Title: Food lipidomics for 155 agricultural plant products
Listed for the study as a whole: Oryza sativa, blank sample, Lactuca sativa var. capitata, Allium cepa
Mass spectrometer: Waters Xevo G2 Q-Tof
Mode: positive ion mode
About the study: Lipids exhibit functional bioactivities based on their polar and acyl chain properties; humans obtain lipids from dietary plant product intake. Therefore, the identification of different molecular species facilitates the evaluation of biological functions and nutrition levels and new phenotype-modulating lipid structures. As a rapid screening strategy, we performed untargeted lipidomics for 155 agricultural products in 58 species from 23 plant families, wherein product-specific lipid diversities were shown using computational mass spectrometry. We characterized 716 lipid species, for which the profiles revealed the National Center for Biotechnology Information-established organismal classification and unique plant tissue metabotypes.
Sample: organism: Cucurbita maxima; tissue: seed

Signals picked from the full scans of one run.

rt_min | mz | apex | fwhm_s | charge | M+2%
13.02 | 125.9875 | 2.6e2 | 8 | - | -
13.03 | 125.9833 | 4.2e2 | 3 | - | -
13.03 | 714.5108 | 4.2e2 | 2 | - | -
13.03 | 167.0138 | 3.6e2 | 10 | - | -
13.04 | 716.5195 | 2.1e2 | 6 | - | -
13.05 | 228.1961 | 1.1e3 | 8 | - | -
13.05 | 134.1179 | 4.3e2 | 8 | - | -
13.05 | 140.0017 | 3.7e2 | 5 | - | -
13.06 | 186.0449 | 5.1e2 | 11 | - | -
13.06 | 157.0840 | 5.9e2 | 9 | - | -
13.06 | 151.1011 | 3.4e2 | 3 | - | -
13.06 | 207.1599 | 3.0e2 | 5 | - | -
13.06 | 279.1607 | 2.3e2 | 6 | - | -
13.07 | 119.0896 | 1.6e3 | 10 | - | -
13.07 | 114.0919 | 4.7e2 | 4 | - | -
13.08 | 205.0748 | 2.8e2 | 4 | - | -
13.09 | 195.1160 | 5.5e2 | 4 | - | -
13.09 | 156.1079 | 2.3e2 | 4 | - | -
13.10 | 193.1420 | 4.3e2 | 4 | - | -
13.10 | 123.0562 | 3.0e2 | 4 | - | -
13.11 | 157.0803 | 5.2e2 | 12 | - | -
13.11 | 166.9591 | 3.4e2 | 4 | - | -
13.11 | 234.0515 | 2.3e2 | 7 | - | -
13.12 | 117.0934 | 3.8e2 | 6 | - | -
13.13 | 188.9539 | 1.5e3 | 5 | - | -
13.13 | 133.0928 | 3.0e2 | 3 | - | -
13.13 | 198.1599 | 2.8e2 | 5 | - | -
13.13 | 115.0845 | 2.2e2 | 6 | - | -
13.14 | 267.1463 | 6.1e2 | 2 | - | -
13.14 | 121.0389 | 2.6e2 | 14 | - | -
13.14 | 190.9529 | 1.1e3 | 5 | - | -
13.14 | 171.1489 | 9.9e2 | 13 | - | -
13.14 | 228.2020 | 4.9e2 | 5 | - | -
13.14 | 149.0243 | 2.9e2 | 8 | - | -
13.14 | 117.0896 | 2.8e2 | 3 | - | -
13.14 | 207.1626 | 2.3e2 | 4 | - | -
13.15 | 177.0563 | 3.5e2 | 9 | - | -
13.15 | 229.1914 | 3.2e2 | 3 | - | -
13.15 | 166.9636 | 2.2e2 | 5 | - | -
13.16 | 235.1792 | 6.5e2 | 3 | - | -
13.16 | 156.0765 | 5.8e2 | 7 | - | -
13.16 | 391.2973 | 2.4e2 | 5 | - | -
13.17 | 130.1598 | 5.1e2 | 3 | - | -
13.17 | 207.1529 | 2.7e2 | 5 | - | -
13.18 | 267.1524 | 5.6e2 | 3 | - | -
13.18 | 171.1320 | 3.9e2 | 3 | - | -
13.19 | 239.1465 | 3.1e2 | 7 | - | -
13.20 | 190.9580 | 1.5e3 | 32 | - | -
13.20 | 114.0907 | 5.7e2 | 6 | - | -
13.20 | 193.1427 | 3.8e2 | 3 | - | -
13.20 | 371.3143 | 2.8e2 | 2 | - | -
13.20 | 167.0162 | 2.3e2 | 7 | - | -
13.20 | 279.0941 | 2.0e2 | 6 | - | -
13.22 | 235.1864 | 3.6e2 | 6 | - | -
13.22 | 107.0691 | 3.3e2 | 4 | - | -
13.23 | 171.1531 | 9.5e2 | 5 | - | -
13.23 | 195.1296 | 6.3e2 | 3 | - | -
13.23 | 200.0615 | 3.7e2 | 7 | - | -
13.23 | 237.1740 | 3.0e2 | 8 | - | -
13.23 | 120.0913 | 2.2e2 | 6 | - | -
13.23 | 145.9803 | 4.7e2 | 5 | - | -
13.23 | 181.0307 | 2.7e2 | 6 | - | -
13.24 | 228.1916 | 9.1e2 | 4 | - | -
13.24 | 197.0015 | 5.3e2 | 3 | - | -
13.24 | 186.0390 | 4.4e2 | 3 | - | -
13.24 | 151.0946 | 3.6e2 | 11 | - | -
13.24 | 155.9752 | 3.0e2 | 8 | - | -
13.24 | 205.0668 | 2.6e2 | 5 | - | -
13.26 | 251.1845 | 7.9e2 | 5 | - | -
13.28 | 171.1444 | 8.9e2 | 4 | - | -
13.28 | 134.1168 | 7.5e2 | 13 | - | -
13.28 | 102.0920 | 3.7e2 | 7 | - | -
13.29 | 182.1897 | 3.0e2 | 5 | - | -
13.29 | 199.1700 | 5.3e2 | 4 | - | -
13.29 | 114.0898 | 4.9e2 | 9 | - | -
13.29 | 215.0217 | 3.6e2 | 7 | - | -
13.30 | 145.9852 | 6.2e2 | 4 | - | -
13.31 | 115.0844 | 3.1e2 | 3 | - | -
13.32 | 105.9538 | 1.1e3 | 8 | - | -
13.33 | 195.1151 | 4.1e2 | 3 | - | -
13.33 | 116.1047 | 2.8e2 | 5 | - | -
13.33 | 156.0725 | 2.7e2 | 8 | - | -
13.33 | 194.1177 | 2.7e2 | 2 | - | -
13.34 | 251.1884 | 6.0e2 | 4 | - | -
13.34 | 147.9810 | 5.5e2 | 4 | - | -
13.35 | 188.9578 | 1.5e3 | 15 | - | -
13.35 | 198.1576 | 5.0e2 | 5 | - | -
13.35 | 149.0227 | 2.2e2 | 7 | - | -
13.35 | 237.1655 | 2.1e2 | 4 | - | -
13.36 | 171.1489 | 1.1e3 | 10 | - | -
13.36 | 185.1542 | 4.6e2 | 3 | - | -
13.36 | 167.0839 | 3.5e2 | 4 | - | -
13.36 | 185.1203 | 2.6e2 | 6 | - | -
13.36 | 258.1201 | 2.6e2 | 5 | - | -
13.36 | 198.9999 | 2.1e2 | 6 | - | -
13.37 | 241.2016 | 4.5e2 | 7 | - | -
13.37 | 215.0269 | 3.0e2 | 7 | - | -
13.37 | 105.9512 | 8.4e2 | 4 | - | -
13.37 | 177.0565 | 2.6e2 | 6 | - | -
13.37 | 171.1012 | 2.1e2 | 4 | - | -
13.38 | 130.0519 | 2.8e2 | 6 | - | -
13.38 | 156.0813 | 2.6e2 | 14 | - | -
13.38 | 140.0024 | 2.2e2 | 15 | - | -
13.40 | 120.0931 | 2.9e2 | 5 | - | -
13.40 | 267.1277 | 2.3e2 | 3 | - | -
13.41 | 207.1593 | 2.7e2 | 15 | - | -
13.41 | 143.1191 | 2.2e2 | 5 | - | -
13.42 | 111.0921 | 4.4e2 | 4 | - | -
13.42 | 121.0392 | 4.0e2 | 7 | - | -
13.43 | 103.9560 | 1.5e3 | 22 | - | -
13.43 | 391.2800 | 4.3e2 | 7 | - | -
13.43 | 156.0764 | 3.6e2 | 5 | - | -
13.43 | 177.0498 | 2.8e2 | 4 | - | -
13.44 | 147.9823 | 3.5e2 | 4 | - | -
13.44 | 217.1068 | 2.4e2 | 2 | - | -
13.45 | 241.1923 | 9.0e2 | 3 | - | -
13.45 | 151.1011 | 3.2e2 | 2 | - | -
13.45 | 123.0528 | 2.9e2 | 10 | - | -
13.45 | 164.0136 | 2.3e2 | 8 | - | -
13.46 | 193.1407 | 7.0e2 | 13 | - | -
13.46 | 251.1809 | 5.9e2 | 4 | - | -
13.46 | 119.0824 | 3.7e2 | 5 | - | -
13.46 | 234.0575 | 3.0e2 | 5 | - | -
13.47 | 171.1072 | 5.4e2 | 5 | - | -
13.48 | 155.9738 | 5.1e2 | 6 | - | -
13.48 | 237.1656 | 2.4e2 | 5 | - | -
13.48 | 151.0966 | 2.2e2 | 4 | - | -
13.49 | 235.1898 | 3.1e2 | 11 | - | -
13.49 | 268.1465 | 2.1e2 | 4 | - | -
13.49 | 198.0977 | 2.0e2 | 6 | - | -
13.49 | 235.1822 | 6.2e2 | 6 | - | -
13.49 | 279.1634 | 2.5e2 | 4 | - | -
13.49 | 111.0885 | 2.2e2 | 4 | - | -
13.52 | 170.1281 | 1.3e3 | 13 | - | -
13.53 | 177.0536 | 2.8e2 | 10 | - | -
13.55 | 115.0924 | 2.0e2 | 5 | - | -
13.55 | 163.1339 | 5.3e2 | 3 | - | -
13.55 | 114.0926 | 5.0e2 | 14 | - | -
13.55 | 181.0310 | 3.2e2 | 3 | - | -
13.55 | 145.9915 | 2.9e2 | 4 | - | -
13.55 | 151.0995 | 2.8e2 | 3 | - | -
13.56 | 228.1961 | 1.2e3 | 16 | - | -
13.56 | 217.1053 | 3.9e2 | 2 | - | -
13.56 | 111.0935 | 2.6e2 | 9 | - | -
13.56 | 149.0294 | 2.6e2 | 6 | - | -
13.56 | 156.1118 | 2.3e2 | 8 | - | -
13.57 | 135.1048 | 6.1e2 | 5 | - | -
13.57 | 391.2834 | 3.6e2 | 4 | - | -
13.57 | 309.2177 | 3.5e2 | 5 | - | -
13.57 | 226.1795 | 3.0e2 | 4 | - | -
13.57 | 151.1088 | 2.2e2 | 4 | - | -
13.58 | 149.9339 | 1.6e3 | 5 | - | -
13.58 | 155.1074 | 3.2e2 | 9 | - | -
13.59 | 105.9560 | 1.1e3 | 3 | - | -
13.59 | 157.0850 | 4.1e2 | 4 | - | -
13.59 | 147.9928 | 3.0e2 | 2 | - | -
13.59 | 211.1706 | 2.9e2 | 2 | - | -
13.59 | 163.1306 | 2.1e2 | 4 | - | -
13.61 | 171.1481 | 1.6e3 | 2 | - | -
13.61 | 116.1053 | 3.8e2 | 3 | - | -
13.61 | 182.1914 | 3.8e2 | 3 | - | -
13.62 | 117.0916 | 4.9e2 | 3 | - | -
13.62 | 151.0969 | 4.3e2 | 4 | - | -
13.62 | 156.0743 | 4.2e2 | 3 | - | -
13.62 | 187.1274 | 2.2e2 | 7 | - | -
13.62 | 107.0737 | 2.0e2 | 5 | - | -
13.63 | 391.2763 | 4.3e2 | 5 | - | -
13.63 | 199.1854 | 3.6e2 | 4 | - | -
13.63 | 193.1552 | 2.2e2 | 5 | - | -
13.63 | 129.1010 | 4.1e2 | 7 | - | -
13.63 | 151.1034 | 3.1e2 | 4 | - | -
13.63 | 241.2104 | 3.0e2 | 4 | - | -
13.64 | 149.9314 | 1.2e3 | 4 | - | -
13.66 | 134.1180 | 5.2e2 | 6 | - | -
13.67 | 149.0209 | 4.8e2 | 3 | - | -
13.67 | 102.0920 | 4.6e2 | 3 | - | -
13.68 | 234.0531 | 5.4e2 | 3 | - | -
13.68 | 258.1122 | 3.0e2 | 4 | - | -
13.68 | 116.1080 | 2.6e2 | 3 | - | -
13.69 | 267.1464 | 8.2e2 | 20 | - | -
13.69 | 182.9869 | 2.3e2 | 3 | - | -
13.70 | 149.9333 | 1.9e3 | 7 | - | -
13.70 | 135.1003 | 4.3e2 | 3 | - | -
13.70 | 309.2323 | 2.2e2 | 7 | - | -
13.71 | 195.1247 | 3.4e2 | 9 | - | -
13.71 | 214.0895 | 2.3e2 | 6 | - | -
13.71 | 145.9856 | 9.0e2 | 4 | - | -
13.71 | 241.2034 | 5.2e2 | 9 | - | -
13.71 | 195.1365 | 3.0e2 | 2 | - | -
13.72 | 188.9585 | 1.5e3 | 25 | - | -
13.72 | 163.1386 | 2.4e2 | 6 | - | -
13.72 | 318.1368 | 2.2e2 | 6 | - | -
13.73 | 235.1801 | 3.3e2 | 2 | - | -
13.73 | 211.1678 | 2.5e2 | 5 | - | -
13.74 | 199.1749 | 2.1e2 | 6 | - | -
13.74 | 203.0517 | 2.0e2 | 5 | - | -
13.75 | 157.0840 | 3.5e2 | 4 | - | -
13.77 | 170.1271 | 1.4e3 | 3 | - | -
13.77 | 190.9580 | 1.2e3 | 9 | - | -
13.77 | 117.0916 | 4.6e2 | 9 | - | -
13.77 | 164.9552 | 2.0e2 | 6 | - | -
13.77 | 207.1622 | 3.3e2 | 8 | - | -
13.77 | 116.0736 | 3.1e2 | 6 | - | -
13.78 | 155.9731 | 6.0e2 | 4 | - | -
13.78 | 237.1817 | 4.4e2 | 3 | - | -
13.78 | 193.1454 | 4.1e2 | 17 | - | -
13.79 | 163.1335 | 4.1e2 | 14 | - | -
13.79 | 147.9785 | 2.9e2 | 4 | - | -
13.80 | 134.1177 | 5.6e2 | 4 | - | -
13.80 | 127.0760 | 4.4e2 | 3 | - | -
13.80 | 241.2132 | 3.4e2 | 5 | - | -
13.80 | 239.1504 | 3.2e2 | 4 | - | -
13.80 | 688.4904 | 2.7e2 | 2 | - | -
13.80 | 121.0395 | 2.6e2 | 4 | - | -
13.80 | 157.0898 | 2.1e2 | 4 | - | -
13.81 | 251.1810 | 6.9e2 | 5 | - | -
13.82 | 251.1951 | 3.3e2 | 4 | - | -
13.83 | 163.1293 | 4.1e2 | 9 | - | -
13.83 | 153.0880 | 2.5e2 | 3 | - | -
13.84 | 177.0521 | 4.1e2 | 3 | - | -
13.84 | 114.0946 | 4.1e2 | 5 | - | -
13.84 | 130.0523 | 3.3e2 | 2 | - | -
13.84 | 226.1923 | 3.0e2 | 4 | - | -
13.84 | 392.2922 | 2.8e2 | 4 | - | -
13.85 | 195.1227 | 4.2e2 | 6 | - | -
13.85 | 134.1197 | 3.1e2 | 9 | - | -
13.85 | 194.1162 | 2.3e2 | 7 | - | -
13.85 | 239.1551 | 2.2e2 | 4 | - | -
13.86 | 187.1243 | 7.6e2 | 3 | - | -
13.86 | 156.0771 | 4.8e2 | 3 | - | -
13.86 | 241.2013 | 4.4e2 | 6 | - | -
13.86 | 123.0564 | 2.7e2 | 6 | - | -
13.86 | 107.0720 | 2.0e2 | 3 | - | -
13.86 | 235.1903 | 2.0e2 | 7 | - | -
13.87 | 151.0987 | 2.9e2 | 6 | - | -
13.88 | 215.0231 | 2.1e2 | 3 | - | -
13.89 | 114.0909 | 7.4e2 | 3 | - | -
13.89 | 155.9785 | 3.1e2 | 5 | - | -
13.90 | 251.1858 | 7.9e2 | 5 | - | -
13.90 | 164.9552 | 2.2e2 | 4 | - | -
13.90 | 116.0697 | 2.2e2 | 4 | - | -
13.91 | 188.9517 | 7.6e2 | 3 | - | -
13.91 | 107.0700 | 4.0e2 | 2 | - | -
13.91 | 130.0487 | 2.9e2 | 6 | - | -
13.93 | 258.1170 | 1.1e3 | 4 | - | -
13.93 | 229.2007 | 3.0e2 | 3 | - | -
13.93 | 267.1439 | 9.9e2 | 15 | - | -
13.94 | 251.1835 | 6.6e2 | 4 | - | -
13.95 | 147.9313 | 2.1e3 | 22 | - | -
13.95 | 171.1501 | 1.3e3 | 6 | - | -
13.95 | 151.0963 | 3.0e2 | 15 | - | -
13.95 | 118.0637 | 2.6e2 | 2 | - | -
13.96 | 149.0227 | 3.6e2 | 6 | - | -
13.96 | 215.0286 | 3.3e2 | 4 | - | -
13.97 | 114.0910 | 5.9e2 | 6 | - | -
13.97 | 207.1552 | 2.4e2 | 6 | - | -
13.97 | 130.0537 | 2.2e2 | 8 | - | -
13.98 | 207.1610 | 3.3e2 | 7 | - | -
13.99 | 195.1213 | 5.5e2 | 4 | - | -
13.99 | 239.1467 | 3.0e2 | 2 | - | -
14.00 | 167.0908 | 4.6e2 | 2 | - | -
14.00 | 198.1587 | 2.7e2 | 3 | - | -
14.00 | 177.0556 | 2.6e2 | 6 | - | -
14.02 | 153.0932 | 3.5e2 | 4 | - | -
14.02 | 118.1105 | 2.1e2 | 6 | - | -
14.03 | 235.1817 | 5.8e2 | 6 | - | -
14.03 | 197.0042 | 2.3e2 | 5 | - | -
14.03 | 214.0911 | 2.1e2 | 5 | - | -
14.03 | 199.1713 | 2.1e2 | 5 | - | -
14.04 | 193.1441 | 6.5e2 | 7 | - | -
14.04 | 121.0415 | 4.1e2 | 5 | - | -
14.04 | 103.9472 | 2.8e2 | 3 | - | -
14.04 | 171.1346 | 2.7e2 | 2 | - | -
14.04 | 141.9579 | 2.2e2 | 4 | - | -
14.04 | 116.0684 | 2.2e2 | 4 | - | -
14.06 | 194.1223 | 4.6e2 | 4 | - | -
14.06 | 279.1637 | 3.1e2 | 4 | - | -
14.06 | 155.1099 | 2.1e2 | 4 | - | -
14.06 | 205.0670 | 2.0e2 | 3 | - | -
14.07 | 164.9550 | 2.8e2 | 4 | - | -
14.07 | 135.1036 | 7.6e2 | 6 | - | -
14.07 | 107.0715 | 4.3e2 | 9 | - | -
14.08 | 195.1257 | 5.5e2 | 6 | - | -
14.08 | 309.2275 | 2.5e2 | 7 | - | -
14.09 | 147.9891 | 3.4e2 | 5 | - | -
14.09 | 156.0759 | 3.3e2 | 4 | - | -
14.09 | 177.0517 | 2.4e2 | 3 | - | -
14.10 | 129.1005 | 6.5e2 | 6 | - | -
14.10 | 105.9536 | 6.0e2 | 4 | - | -
14.10 | 114.0893 | 4.0e2 | 4 | - | -
14.10 | 163.1370 | 2.5e2 | 5 | - | -
14.11 | 167.0878 | 3.3e2 | 6 | - | -
14.11 | 251.1721 | 3.0e2 | 4 | - | -
14.11 | 166.9596 | 2.1e2 | 3 | - | -
14.13 | 267.1448 | 7.3e2 | 3 | - | -
14.13 | 117.0918 | 2.7e2 | 9 | - | -
14.13 | 234.0546 | 2.6e2 | 3 | - | -
14.14 | 157.0863 | 3.5e2 | 4 | - | -
14.14 | 149.0257 | 3.1e2 | 2 | - | -
14.14 | 205.0681 | 2.7e2 | 5 | - | -
14.14 | 177.0589 | 2.1e2 | 4 | - | -
14.15 | 156.1392 | 3.1e2 | 2 | - | -
14.15 | 166.9537 | 2.7e2 | 2 | - | -
14.16 | 151.0998 | 5.1e2 | 7 | - | -
14.16 | 309.2274 | 2.1e2 | 4 | - | -
14.17 | 147.9333 | 1.7e3 | 7 | - | -
14.17 | 228.1945 | 1.3e3 | 18 | - | -
14.17 | 114.0943 | 4.0e2 | 10 | - | -
14.17 | 130.0520 | 2.6e2 | 9 | - | -
14.18 | 139.0515 | 1.7e3 | 14 | - | -
14.18 | 118.0667 | 4.1e2 | 4 | - | -
14.18 | 195.1216 | 3.5e2 | 5 | - | -
14.18 | 182.1871 | 2.2e2 | 4 | - | -
14.19 | 139.0504 | 1.5e3 | 36 | - | -
14.19 | 135.1048 | 7.5e2 | 3 | - | -
14.19 | 155.9765 | 6.5e2 | 3 | - | -
14.19 | 102.0915 | 4.6e2 | 3 | - | -
14.19 | 123.0604 | 3.6e2 | 5 | - | -
14.19 | 185.1194 | 3.6e2 | 2 | - | -
14.19 | 116.0728 | 2.4e2 | 10 | - | -
14.20 | 251.1845 | 6.7e2 | 13 | - | -
14.20 | 241.1968 | 5.8e2 | 6 | - | -
14.20 | 134.1213 | 4.7e2 | 4 | - | -
14.20 | 197.1183 | 2.8e2 | 5 | - | -
14.20 | 195.1314 | 2.6e2 | 5 | - | -
14.21 | 193.1421 | 3.8e2 | 6 | - | -
14.21 | 130.1621 | 2.8e2 | 3 | - | -
14.21 | 226.1770 | 2.0e2 | 3 | - | -
14.22 | 147.9297 | 1.5e3 | 3 | - | -
14.22 | 163.1325 | 6.3e2 | 4 | - | -
14.22 | 111.0918 | 4.0e2 | 3 | - | -
14.22 | 103.1090 | 3.6e2 | 3 | - | -
14.23 | 267.1393 | 9.2e2 | 5 | 1 | -
14.23 | 391.2796 | 4.1e2 | 19 | - | -
14.23 | 139.1168 | 2.6e2 | 4 | - | -
14.24 | 171.1471 | 1.2e3 | 15 | - | -
14.24 | 149.0248 | 4.0e2 | 6 | - | -
14.24 | 279.1603 | 3.6e2 | 6 | - | -
14.24 | 140.0538 | 3.3e2 | 4 | - | -
14.24 | 114.0945 | 3.2e2 | 7 | - | -
14.24 | 194.1129 | 2.5e2 | 6 | - | -
14.25 | 193.1517 | 3.0e2 | 3 | - | -
14.25 | 201.1162 | 2.3e2 | 5 | - | -
14.27 | 147.9830 | 6.9e2 | 5 | - | -
14.27 | 235.1807 | 6.6e2 | 9 | - | -
14.27 | 155.9704 | 4.8e2 | 4 | - | -
14.27 | 211.1718 | 4.1e2 | 4 | - | -
14.27 | 182.1919 | 3.5e2 | 4 | - | -
14.27 | 123.0537 | 2.2e2 | 5 | - | -
14.28 | 172.1525 | 3.2e2 | 5 | - | -
14.28 | 156.1154 | 2.3e2 | 4 | - | -
14.28 | 153.1222 | 2.2e2 | 5 | - | -
14.28 | 145.9818 | 4.9e2 | 5 | - | -
14.28 | 241.2047 | 4.9e2 | 4 | - | -
14.28 | 293.1956 | 3.6e2 | 4 | - | -
14.28 | 116.0743 | 2.1e2 | 4 | - | -
14.29 | 135.0990 | 5.6e2 | 5 | - | -
14.29 | 309.2236 | 4.9e2 | 4 | - | -
14.29 | 237.1722 | 3.4e2 | 4 | - | -
14.29 | 141.0935 | 2.9e2 | 5 | - | -
14.29 | 207.1573 | 2.3e2 | 6 | - | -
14.30 | 139.0415 | 9.4e2 | 5 | - | -
14.30 | 196.9951 | 3.0e2 | 4 | - | -
14.30 | 185.1141 | 2.3e2 | 5 | - | -
14.30 | 123.0567 | 2.1e2 | 7 | - | -
14.31 | 199.1739 | 2.7e2 | 9 | - | -
14.32 | 193.1420 | 4.8e2 | 2 | - | -
14.32 | 121.0396 | 2.7e2 | 3 | - | -
14.33 | 217.1068 | 3.2e2 | 3 | - | -
14.34 | 229.1979 | 9.0e2 | 4 | - | -
14.34 | 134.1218 | 3.0e2 | 4 | - | -
14.35 | 121.1189 | 3.2e2 | 5 | - | -
14.35 | 130.1558 | 2.3e2 | 3 | - | -
14.35 | 141.9574 | 2.1e2 | 3 | - | -
14.36 | 267.1437 | 1.2e3 | 14 | - | -
14.36 | 195.1224 | 5.0e2 | 4 | - | -
14.36 | 155.1045 | 3.2e2 | 5 | - | -
14.37 | 258.1119 | 2.3e2 | 3 | - | -
14.38 | 251.1844 | 5.8e2 | 4 | - | -
14.38 | 329.0046 | 2.5e2 | 5 | - | -
14.38 | 171.1307 | 2.4e2 | 5 | - | -
14.39 | 244.1886 | 4.7e2 | 3 | - | -
14.39 | 197.0039 | 2.5e2 | 4 | - | -
14.40 | 187.1289 | 5.5e2 | 2 | - | -
14.40 | 241.2021 | 5.4e2 | 7 | - | -
14.41 | 123.0541 | 4.2e2 | 6 | - | -
14.41 | 179.1262 | 3.4e2 | 3 | - | -
14.41 | 167.1072 | 3.0e2 | 4 | - | -
14.42 | 139.0562 | 8.2e2 | 6 | - | -
14.42 | 135.1032 | 7.2e2 | 2 | - | -
14.42 | 116.1055 | 2.5e2 | 6 | - | -
14.43 | 193.1445 | 5.0e2 | 5 | - | -
14.44 | 130.1608 | 2.2e2 | 3 | - | -
14.45 | 226.1780 | 2.3e2 | 4 | - | -
14.46 | 199.1684 | 2.8e2 | 5 | - | -
